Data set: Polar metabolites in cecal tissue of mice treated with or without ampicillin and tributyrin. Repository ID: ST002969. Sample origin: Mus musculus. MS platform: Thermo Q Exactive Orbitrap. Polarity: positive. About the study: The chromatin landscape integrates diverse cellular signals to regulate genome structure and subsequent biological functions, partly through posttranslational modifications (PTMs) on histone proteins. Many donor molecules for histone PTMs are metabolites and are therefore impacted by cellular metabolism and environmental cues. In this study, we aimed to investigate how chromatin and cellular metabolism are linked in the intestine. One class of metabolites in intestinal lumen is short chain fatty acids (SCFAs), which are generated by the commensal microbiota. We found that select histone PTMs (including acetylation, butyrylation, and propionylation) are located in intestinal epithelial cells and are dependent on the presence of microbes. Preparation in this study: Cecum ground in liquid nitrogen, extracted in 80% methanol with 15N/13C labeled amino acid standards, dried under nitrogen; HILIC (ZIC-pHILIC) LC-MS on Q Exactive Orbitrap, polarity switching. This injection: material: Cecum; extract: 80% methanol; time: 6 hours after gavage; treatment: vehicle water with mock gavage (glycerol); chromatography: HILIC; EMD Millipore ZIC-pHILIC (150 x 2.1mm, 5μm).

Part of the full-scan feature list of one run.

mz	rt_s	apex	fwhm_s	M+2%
209.069	678	6.4e4	12	-
62.982	678	6.3e4	12	-
213.094	678	6.2e4	14	-
80.049	678	6.1e4	12	-
209.095	678	5.9e4	10	-
107.070	678	5.4e4	10	-
60.056	678	5.4e4	14	-
269.107	678	4.8e4	10	-
214.091	680	5.1e5	21	-
103.086	680	2.4e5	25	-
99.091	680	2.3e5	14	-
135.101	680	2.1e5	17	-
315.158	680	1.7e5	19	-
144.102	680	1.1e5	21	-
120.065	680	9.8e4	19	-
338.341	680	9.2e4	17	-
131.081	680	9.0e4	14	-
158.154	680	8.2e4	17	-
236.073	680	7.9e4	14	-
158.129	680	5.9e4	10	-
88.050	680	5.7e4	12	-
196.144	680	5.4e4	12	-
100.050	680	5.1e4	14	-
134.117	682	3.8e5	12	-
128.118	682	3.8e5	14	-
88.087	682	3.1e5	10	-
198.087	682	2.8e5	14	-
114.102	682	1.3e5	8	-
107.052	682	1.3e5	10	-
228.196	682	9.6e4	14	-
89.071	682	9.2e4	19	-
111.055	682	8.5e4	16	-
113.071	682	7.6e4	14	-
223.155	682	7.1e4	14	-
176.092	682	7.0e4	10	-
187.133	682	4.5e4	10	-
174.124	682	3.9e4	10	-
94.065	682	3.7e4	10	-
149.082	684	3.3e5	217	-
73.065	684	2.7e5	10	-
150.113	684	1.5e5	19	-
301.179	684	1.4e5	8	-
242.115	684	1.1e5	12	-
206.102	684	9.6e4	12	-
240.142	684	9.5e4	14	-
160.901	684	7.5e4	14	-
129.066	684	7.4e4	14	-
277.199	684	6.5e4	17	-
176.128	684	6.1e4	12	-
165.095	684	5.6e4	8	-
278.212	684	5.5e4	10	-
158.081	684	5.5e4	10	-
76.039	684	5.2e4	12	-
75.055	684	5.2e4	10	-
207.159	684	5.1e4	12	-
164.116	686	4.4e5	6	-
74.060	686	1.7e5	21	-
117.102	686	1.4e5	17	-
124.039	686	1.4e5	16	-
99.055	686	1.2e5	23	-
234.097	686	1.1e5	8	-
109.101	686	6.7e4	10	-
59.072	688	2.7e5	19	-
73.076	688	2.3e5	16	-
60.045	688	2.1e5	115	-
85.076	688	2.0e5	17	-
112.050	688	1.7e5	103	-
84.044	688	1.2e5	10	-
115.086	688	1.1e5	14	-
89.079	688	1.0e5	19	-
121.076	690	4.6e5	10	-
130.050	690	3.9e5	12	-
58.064	690	3.3e5	21	-
146.980	690	2.3e5	25	-
187.108	690	1.8e5	14	-
112.087	690	1.7e5	21	-
125.071	690	1.7e5	31	-
212.139	690	1.6e5	14	-
95.060	690	1.5e5	19	-
188.128	690	1.2e5	17	-
136.087	690	1.2e5	10	-
130.097	690	9.8e4	23	-
114.055	690	9.6e4	14	-
87.063	690	7.4e4	17	-
144.065	692	7.8e4	17	-
144.927	693	2.5e5	101	-
85.028	693	2.3e5	15	-
64.016	693	1.7e5	101	-
192.062	693	1.2e5	14	-
102.091	695	4.2e5	19	-
78.956	695	2.0e5	35	-
76.076	695	1.9e5	17	-
120.102	697	3.1e5	23	-
162.180	699	3.5e5	15	-
103.039	699	3.1e5	17	-
60.057	699	2.4e5	10	-
57.034	699	1.1e5	19	-
88.087	701	2.9e5	10	-
125.986	701	1.7e5	63	-
89.071	703	3.1e5	12	-
